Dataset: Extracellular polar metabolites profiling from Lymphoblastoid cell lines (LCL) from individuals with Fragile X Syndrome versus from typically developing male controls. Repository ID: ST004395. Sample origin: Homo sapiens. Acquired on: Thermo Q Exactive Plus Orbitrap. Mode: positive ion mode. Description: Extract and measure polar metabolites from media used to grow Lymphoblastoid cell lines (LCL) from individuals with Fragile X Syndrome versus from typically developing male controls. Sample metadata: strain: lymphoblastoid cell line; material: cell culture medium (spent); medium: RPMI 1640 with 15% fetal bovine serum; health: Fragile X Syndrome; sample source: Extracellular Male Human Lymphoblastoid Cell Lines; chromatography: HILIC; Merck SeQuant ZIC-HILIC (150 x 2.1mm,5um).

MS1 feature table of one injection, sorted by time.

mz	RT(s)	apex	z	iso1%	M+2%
240.142	809	3.3e4	-	-	-
129.113	810	5.8e4	-	-	-
99.100	810	3.2e4	-	-	-
145.108	811	1.3e5	-	-	-
236.957	811	5.1e4	-	-	-
262.906	811	5.0e4	-	-	-
212.212	811	3.7e4	-	-	-
502.315	811	2.5e4	-	-	-
196.064	811	2.2e4	-	-	-
165.102	813	2.5e4	-	-	-
190.050	813	2.5e4	-	-	-
86.084	813	2.2e4	-	-	-
130.164	814	3.5e4	-	-	-
190.131	814	2.7e4	-	-	-
211.116	816	4.1e4	-	-	-
150.112	817	3.4e4	-	-	-
236.998	817	2.5e4	-	-	-
142.097	817	2.0e4	-	-	-
205.086	819	3.5e4	-	-	-
214.099	819	2.9e4	-	-	-
110.097	819	2.8e4	-	-	-
160.181	819	2.6e4	-	-	-
123.081	819	2.6e4	-	-	-
155.106	819	2.3e4	-	-	-
144.113	820	3.6e4	-	-	-
160.152	820	2.2e4	-	-	-
206.067	822	3.0e4	-	-	-
170.081	823	3.6e4	-	-	-
198.123	823	3.6e4	-	-	-
206.139	823	2.9e4	-	-	-
186.149	823	2.7e4	-	-	-
374.903	823	2.7e4	-	-	-
136.062	823	2.6e4	-	-	-
360.180	823	2.5e4	-	-	-
120.102	823	2.4e4	-	-	-
658.236	825	3.0e4	-	-	-
164.920	825	2.1e4	-	-	-
196.091	826	3.6e4	-	-	-
175.131	826	3.2e4	-	-	-
154.109	828	4.7e4	-	-	-
519.370	828	3.4e4	-	-	-
242.879	828	2.8e4	-	-	-
167.093	828	2.3e4	-	-	-
172.146	828	2.3e4	-	-	-
99.100	828	2.1e4	-	-	-
122.060	828	2.1e4	-	-	-
152.100	829	2.5e4	-	-	-
180.067	829	2.3e4	-	-	-
124.041	830	9.8e4	-	-	-
232.169	830	3.4e4	-	-	-
160.133	830	2.0e4	-	-	-
74.076	830	2.0e4	-	-	-
130.164	832	3.8e4	-	-	-
133.101	832	2.8e4	-	-	-
79.022	832	2.6e4	-	-	-
185.128	832	2.5e4	-	-	-
123.055	833	3.0e5	-	-	-
113.090	833	6.9e4	-	-	-
223.954	833	4.5e4	-	-	-
760.218	833	3.2e4	-	-	-
180.904	833	3.0e4	-	-	-
96.056	833	3.0e4	-	-	-
166.064	836	4.7e4	-	-	-
237.954	836	4.2e4	-	-	-
158.081	836	3.5e4	-	-	-
89.073	836	3.1e4	-	-	-
196.064	836	3.0e4	-	-	-
128.101	836	2.9e4	-	-	-
181.014	836	2.6e4	-	-	-
297.960	836	2.5e4	-	-	-
211.096	838	2.9e4	-	-	-
266.896	838	2.3e4	-	-	-
220.925	839	6.4e4	-	-	-
170.154	841	2.6e4	-	-	-
137.082	841	2.5e4	-	-	-
216.878	842	3.4e4	-	-	-
686.200	842	2.3e4	-	-	-
171.157	842	2.0e4	-	-	-
113.103	844	2.5e4	-	-	-
113.060	845	3.6e4	-	-	-
164.128	845	3.3e4	-	-	-
199.996	845	2.5e4	-	-	-
192.175	845	2.1e4	-	-	-
123.081	847	3.0e4	-	-	-
165.068	848	3.8e4	-	-	-
83.061	849	3.7e5	1	7	-
105.111	849	3.3e4	-	-	-
131.081	849	2.5e4	-	-	-
236.149	849	2.1e4	-	-	-
176.092	851	2.5e4	-	-	-
429.278	851	2.4e4	-	-	-
179.126	851	2.1e4	-	-	-
102.066	852	4.1e4	-	-	-
209.153	852	3.0e4	-	-	-
186.149	852	2.8e4	-	-	-
199.169	852	2.1e4	-	-	-
203.006	854	7.3e4	-	-	-
88.073	854	4.9e4	-	-	-
373.321	854	2.0e4	-	-	-
202.921	855	2.8e4	-	-	-
149.082	855	2.4e4	-	-	-
182.117	855	2.4e4	-	-	-
244.097	857	4.8e4	-	-	-
215.157	857	3.4e4	-	-	-
188.129	857	3.1e4	-	-	-
130.163	857	2.8e4	-	-	-
188.092	857	2.5e4	-	-	-
185.117	857	2.2e4	-	-	-
115.954	858	3.0e4	-	-	-
230.175	858	2.5e4	-	-	-
212.085	858	2.3e4	-	-	-
251.200	858	2.3e4	-	-	-
194.154	858	2.0e4	-	-	-
136.112	860	2.9e4	-	-	-
174.131	861	3.2e4	-	-	-
121.101	861	2.3e4	-	-	-
251.185	861	2.2e4	-	-	-
142.097	861	1.8e4	-	-	-
198.124	863	2.7e4	-	-	-
214.981	863	2.4e4	-	-	-
124.041	864	1.1e5	-	-	-
610.183	864	3.4e4	-	-	-
141.091	864	3.0e4	-	-	-
172.112	864	2.7e4	-	-	-
131.156	864	2.6e4	-	-	-
212.033	864	2.4e4	-	-	-
83.061	866	3.6e5	-	-	-
258.938	866	2.6e4	-	-	-
156.149	866	2.6e4	-	-	-
183.102	867	2.3e4	-	-	-
109.065	867	2.2e4	-	-	-
130.155	868	3.4e4	-	-	-
686.201	868	2.5e4	-	-	-
200.128	868	2.5e4	-	-	-
137.082	868	2.4e4	-	-	-
150.103	868	2.0e4	-	-	-
168.102	870	3.2e4	-	-	-
220.206	870	2.1e4	-	-	-
198.112	871	3.0e4	-	-	-
213.148	871	2.2e4	-	-	-
117.074	873	5.1e4	-	-	-
210.196	873	2.2e4	-	-	-
83.061	874	3.9e5	-	-	-
236.998	874	2.7e4	-	-	-
155.106	874	2.5e4	-	-	-
139.075	876	3.7e4	-	-	-
184.133	876	2.5e4	-	-	-
198.185	876	2.3e4	-	-	-
167.093	876	2.1e4	-	-	-
163.098	877	2.3e4	-	-	-
108.058	877	2.0e4	-	-	-
83.061	879	3.9e5	1	5	-
130.164	879	4.6e4	-	-	-
131.070	879	2.6e4	-	-	-
197.153	879	2.6e4	-	-	-
194.905	880	3.2e4	-	-	-
180.904	880	3.2e4	-	-	-
131.081	880	2.1e4	-	-	-
119.090	880	1.9e4	-	-	-
137.946	880	1.9e4	-	-	-
185.117	880	1.8e4	-	-	-
124.041	883	9.3e4	-	-	-
121.040	883	2.5e4	-	-	-
268.176	883	2.2e4	-	-	-
201.160	886	3.2e4	-	-	-
175.131	886	2.6e4	-	-	-
149.082	886	2.3e4	-	-	-
164.092	886	2.3e4	-	-	-
115.954	886	2.0e4	-	-	-
112.040	888	2.8e4	-	-	-
236.149	888	2.8e4	-	-	-
128.101	888	2.1e4	-	-	-
212.164	888	2.1e4	-	-	-
201.972	889	4.2e4	-	-	-
200.128	889	3.0e4	-	-	-
236.164	889	2.4e4	-	-	-
113.103	889	2.2e4	-	-	-
213.094	889	2.1e4	-	-	-
179.126	890	3.1e4	-	-	-
168.102	890	2.9e4	-	-	-
174.112	890	2.9e4	-	-	-
188.005	892	2.4e4	-	-	-
206.139	893	2.9e4	-	-	-
199.996	893	2.7e4	-	-	-
155.081	893	2.4e4	-	-	-
176.116	893	2.3e4	-	-	-
343.295	893	1.9e4	-	-	-
130.154	895	4.5e4	-	-	-
130.155	895	3.7e4	-	-	-
181.014	895	2.9e4	-	-	-
197.153	895	2.1e4	-	-	-
131.156	895	2.1e4	-	-	-
150.055	896	2.8e4	-	-	-
183.101	896	2.7e4	-	-	-
686.200	896	2.7e4	-	-	-
158.992	896	2.1e4	-	-	-
373.321	898	3.1e4	-	-	-
179.091	898	3.0e4	-	-	-
202.212	898	2.9e4	-	-	-
188.107	898	2.8e4	-	-	-
184.133	898	2.6e4	-	-	-
136.912	898	2.2e4	-	-	-
132.166	899	2.9e4	-	-	-
186.149	899	2.8e4	-	-	-
230.175	899	2.7e4	-	-	-
212.212	901	2.8e4	-	-	-
199.169	901	2.6e4	-	-	-
203.052	901	2.4e4	-	-	-
110.097	901	2.1e4	-	-	-
130.164	902	3.8e4	-	-	-
279.101	902	3.3e4	-	-	-
139.075	902	2.6e4	-	-	-
186.196	902	2.5e4	-	-	-
137.082	904	2.9e4	-	-	-
164.128	904	2.4e4	-	-	-
242.907	905	3.1e4	-	-	-
232.169	905	3.1e4	-	-	-
156.918	905	2.5e4	-	-	-
180.067	905	2.4e4	-	-	-
237.954	907	3.1e4	-	-	-
188.005	907	2.3e4	-	-	-
74.098	908	1.7e5	-	-	-
180.904	908	2.7e4	-	-	-
114.104	908	2.5e4	-	-	-
134.071	909	2.6e4	-	-	-
88.079	911	4.6e4	-	-	-
156.149	911	3.3e4	-	-	-
686.200	911	3.2e4	-	-	-
165.102	911	2.9e4	-	-	-
169.097	912	3.5e4	-	-	-
188.092	912	2.5e4	-	-	-
83.061	914	3.9e5	-	-	-
172.112	914	3.2e4	-	-	-
241.216	914	3.0e4	-	-	-
154.108	914	2.2e4	-	-	-
130.163	915	3.7e4	-	-	-
251.185	915	3.2e4	-	-	-
164.128	915	3.1e4	-	-	-
123.092	915	2.9e4	-	-	-
108.056	915	2.8e4	-	-	-
184.169	915	2.5e4	-	-	-
184.133	917	2.6e4	-	-	-
130.154	918	4.5e4	-	-	-
148.060	918	3.5e4	-	-	-
236.149	918	2.7e4	-	-	-
75.103	918	2.5e4	-	-	-
167.093	918	2.2e4	-	-	-
164.070	918	1.9e4	-	-	-
185.117	920	2.9e4	-	-	-
149.096	920	2.7e4	-	-	-
251.200	920	2.4e4	-	-	-
141.091	921	3.0e4	-	-	-
108.057	921	2.8e4	-	-	-
176.092	923	3.6e4	-	-	-
220.206	923	2.8e4	-	-	-
182.118	923	2.7e4	-	-	-
212.084	923	2.5e4	-	-	-
206.154	923	2.4e4	-	-	-
131.070	923	2.4e4	-	-	-
760.218	926	3.0e4	-	-	-
202.144	926	2.0e4	-	-	-
203.052	927	2.6e4	-	-	-
610.183	927	2.5e4	-	-	-
124.059	929	4.0e4	-	-	-
150.063	929	2.4e4	-	-	-
110.097	929	2.2e4	-	-	-
151.600	930	3.4e4	-	-	-
215.175	930	2.8e4	-	-	-
137.107	930	2.6e4	-	-	-
165.068	930	2.6e4	-	-	-
149.082	930	2.5e4	-	-	-
227.200	930	2.3e4	-	-	-
268.176	930	2.2e4	-	-	-
114.980	930	2.2e4	-	-	-
130.164	931	4.4e4	-	-	-
260.887	931	3.0e4	-	-	-
215.157	931	3.0e4	-	-	-
180.904	931	2.8e4	-	-	-
136.112	931	2.8e4	-	-	-
74.103	933	2.8e4	-	-	-
74.091	933	2.5e4	-	-	-
158.092	933	2.4e4	-	-	-
133.076	933	2.3e4	-	-	-
192.102	933	2.2e4	-	-	-
149.096	934	3.1e4	-	-	-
220.169	934	2.8e4	-	-	-
188.092	934	2.7e4	-	-	-
194.154	934	2.5e4	-	-	-
150.102	934	2.0e4	-	-	-
185.165	936	2.8e4	-	-	-
88.095	936	2.2e4	-	-	-
124.041	937	9.5e4	-	-	-
119.090	937	3.1e4	-	-	-
171.157	937	2.2e4	-	-	-
237.163	937	2.2e4	-	-	-
172.146	939	2.4e4	-	-	-
74.095	940	9.2e4	-	-	-
130.154	940	4.9e4	-	-	-
164.128	940	3.2e4	-	-	-
108.081	940	3.1e4	-	-	-
199.169	940	3.1e4	-	-	-
167.154	940	3.0e4	-	-	-
232.169	940	2.3e4	-	-	-
262.906	942	2.4e4	-	-	-
184.133	943	3.1e4	-	-	-
242.907	943	3.1e4	-	-	-
373.321	943	2.9e4	-	-	-
178.107	943	2.6e4	-	-	-
121.040	943	2.3e4	-	-	-
193.122	945	2.4e4	-	-	-
131.070	946	3.0e4	-	-	-
164.092	946	2.4e4	-	-	-
184.169	946	1.9e4	-	-	-
196.064	948	3.0e4	-	-	-
227.164	948	2.6e4	-	-	-
136.950	948	2.6e4	-	-	-
156.149	949	2.8e4	-	-	-
176.092	949	2.7e4	-	-	-
124.041	950	9.1e4	-	-	-
142.097	950	2.9e4	-	-	-
200.128	950	2.7e4	-	-	-
95.049	952	2.5e4	-	-	-
236.998	953	3.0e4	-	-	-
219.983	953	2.2e4	-	-	-
114.104	955	3.2e4	-	-	-
98.080	955	3.0e4	-	-	-
132.166	955	2.8e4	-	-	-
160.133	955	2.6e4	-	-	-
162.112	955	2.3e4	-	-	-
117.074	956	4.2e4	-	-	-
206.067	956	3.2e4	-	-	-
201.160	956	2.6e4	-	-	-
186.196	956	2.4e4	-	-	-
132.089	956	2.1e4	-	-	-
183.101	958	2.9e4	-	-	-
185.117	958	2.7e4	-	-	-
134.071	958	2.6e4	-	-	-
232.169	958	2.2e4	-	-	-
137.107	958	2.1e4	-	-	-
151.035	959	2.6e4	-	-	-
242.879	959	2.5e4	-	-	-
163.098	959	2.0e4	-	-	-
686.199	961	2.8e4	-	-	-
84.064	961	2.7e4	-	-	-
187.108	961	2.0e4	-	-	-
179.126	961	2.0e4	-	-	-
104.082	962	4.7e4	-	-	-
153.077	962	2.8e4	-	-	-
137.946	962	2.4e4	-	-	-
250.891	962	2.2e4	-	-	-
134.060	964	2.4e4	-	-	-
105.070	965	2.2e4	-	-	-
74.099	967	1.9e5	-	-	-
221.074	967	3.5e4	-	-	-
181.097	967	2.8e4	-	-	-
181.133	967	2.7e4	-	-	-
113.090	967	2.6e4	-	-	-
175.131	967	2.4e4	-	-	-
485.289	967	2.1e4	-	-	-
297.960	968	3.0e4	-	-	-
220.169	968	2.6e4	-	-	-
187.225	968	2.2e4	-	-	-
211.108	970	2.3e4	-	-	-
230.175	971	3.3e4	-	-	-
236.149	971	2.5e4	-	-	-
196.133	971	1.9e4	-	-	-
244.902	972	2.6e4	-	-	-
686.199	972	2.5e4	-	-	-
117.074	972	2.3e4	-	-	-
170.154	974	2.5e4	-	-	-
213.094	974	2.4e4	-	-	-
172.146	975	3.2e4	-	-	-
122.060	975	2.3e4	-	-	-
304.137	977	2.7e4	-	-	-
610.182	977	2.5e4	-	-	-
184.169	978	2.8e4	-	-	-
163.098	978	2.4e4	-	-	-
88.079	980	4.4e4	-	-	-
95.049	980	2.1e4	-	-	-
286.866	981	2.2e4	-	-	-
227.164	983	3.3e4	-	-	-
